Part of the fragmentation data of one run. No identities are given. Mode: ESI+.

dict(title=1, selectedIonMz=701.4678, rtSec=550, mass_to_charge=np.array([184.076, 701.467, 699.494, 698.484, 698.983, 309.285, 686.195, 685.942, 226.952, 686.691, 329.236, 307.226, 697.957, 697.707, 310.289, 686.444, 698.204, 351.249, 285.207, 699.898]), h=np.array([999, 993, 560, 376, 332, 166, 81, 71, 67, 50, 49, 47, 47, 45, 44, 44, 35, 35, 31, 30]))

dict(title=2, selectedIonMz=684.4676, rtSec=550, mass_to_charge=np.array([684.465, 680.953, 309.281, 681.458, 682.689, 664.185, 664.429, 329.241, 681.958, 661.959, 682.449, 682.945, 661.464, 365.142, 664.687, 310.290, 366.146, 367.145, 682.826, 679.464, 285.213]), h=np.array([999, 151, 107, 93, 66, 57, 57, 49, 47, 43, 42, 36, 30, 30, 29, 29, 27, 25, 24, 21, 20]))

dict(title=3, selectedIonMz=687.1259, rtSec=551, mass_to_charge=np.array([684.466, 684.968, 687.124, 685.471, 309.286, 683.947, 674.934]), h=np.array([999, 848, 467, 458, 103, 33, 31]))

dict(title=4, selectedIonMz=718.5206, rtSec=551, mass_to_charge=np.array([716.476, 716.144, 716.809, 447.301, 389.257, 505.344, 117.093, 175.135, 679.474, 715.469, 467.317, 621.424, 715.808, 563.388, 715.542, 306.281, 496.337, 715.710, 233.178, 438.295, 409.275, 371.246, 715.962, 525.357, 467.817, 331.213, 684.460, 186.126]), h=np.array([999, 920, 508, 450, 403, 403, 294, 284, 237, 234, 213, 212, 212, 211, 202, 202, 182, 174, 160, 157, 151, 131, 130, 128, 123, 102, 99, 96]))

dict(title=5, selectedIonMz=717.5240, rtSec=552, mass_to_charge=np.array([447.299, 389.257, 117.092, 505.342, 175.135, 715.466, 715.544, 563.388, 621.434, 467.314, 313.202, 233.179, 496.336, 306.283, 438.294, 679.473, 715.710, 186.129, 157.105, 715.805, 157.124, 684.465, 409.271, 371.246, 309.281, 438.797, 380.252, 331.214]), h=np.array([999, 958, 837, 720, 711, 685, 677, 633, 522, 472, 448, 419, 407, 403, 401, 388, 368, 363, 361, 355, 328, 328, 318, 301, 296, 289, 287, 284]))

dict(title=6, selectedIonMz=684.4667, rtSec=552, mass_to_charge=np.array([684.466, 680.956, 681.450, 309.281, 682.692, 681.955, 664.179, 682.461, 664.683, 133.087, 682.946, 664.431, 661.965, 661.463, 663.930, 307.227, 365.137, 329.240, 366.144, 367.150, 662.463, 351.257]), h=np.array([999, 178, 123, 112, 81, 76, 72, 67, 60, 55, 55, 45, 44, 43, 42, 38, 37, 32, 31, 30, 24, 23]))

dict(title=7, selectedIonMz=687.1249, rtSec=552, mass_to_charge=np.array([684.465, 684.968, 687.125, 685.468, 309.281, 675.188, 661.451, 133.088, 683.950, 661.965, 307.225, 683.442]), h=np.array([999, 831, 796, 473, 88, 48, 42, 42, 39, 38, 37, 30]))

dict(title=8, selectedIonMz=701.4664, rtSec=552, mass_to_charge=np.array([184.076, 701.467, 699.489, 226.955, 309.284, 698.480, 686.192, 685.946, 698.986, 158.968, 185.078, 697.958, 697.700, 686.698, 664.441, 634.464, 682.683]), h=np.array([999, 298, 224, 150, 88, 84, 83, 80, 60, 56, 56, 43, 41, 40, 36, 32, 31]))

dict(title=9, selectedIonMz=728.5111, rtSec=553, mass_to_charge=np.array([728.511, 725.845, 725.510, 726.179, 726.514, 726.848, 117.093, 563.385, 447.298, 389.258]), h=np.array([999, 213, 179, 141, 73, 30, 9, 8, 8, 7]))

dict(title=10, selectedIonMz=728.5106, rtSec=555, mass_to_charge=np.array([728.511, 725.845, 725.510, 726.179, 726.513, 726.850, 447.300, 389.260, 505.343]), h=np.array([999, 256, 205, 171, 93, 37, 10, 9, 8]))

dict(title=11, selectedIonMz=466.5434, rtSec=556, mass_to_charge=np.array([466.541, 464.436, 242.290]), h=np.array([999, 112, 35]))

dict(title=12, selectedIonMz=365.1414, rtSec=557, mass_to_charge=np.array([365.142, 90.979, 158.966, 226.957, 243.106, 105.034]), h=np.array([999, 394, 219, 84, 70, 47]))

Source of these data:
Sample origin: Homo sapiens
MS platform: impact
Study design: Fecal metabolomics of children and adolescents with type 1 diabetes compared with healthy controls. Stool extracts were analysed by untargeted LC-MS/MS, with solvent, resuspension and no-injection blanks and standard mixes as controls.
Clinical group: healthy
Method: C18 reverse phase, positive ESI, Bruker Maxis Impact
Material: feces
Extract: methanol-water (1:1)
Study: SEED Grants - - Fecal
Repository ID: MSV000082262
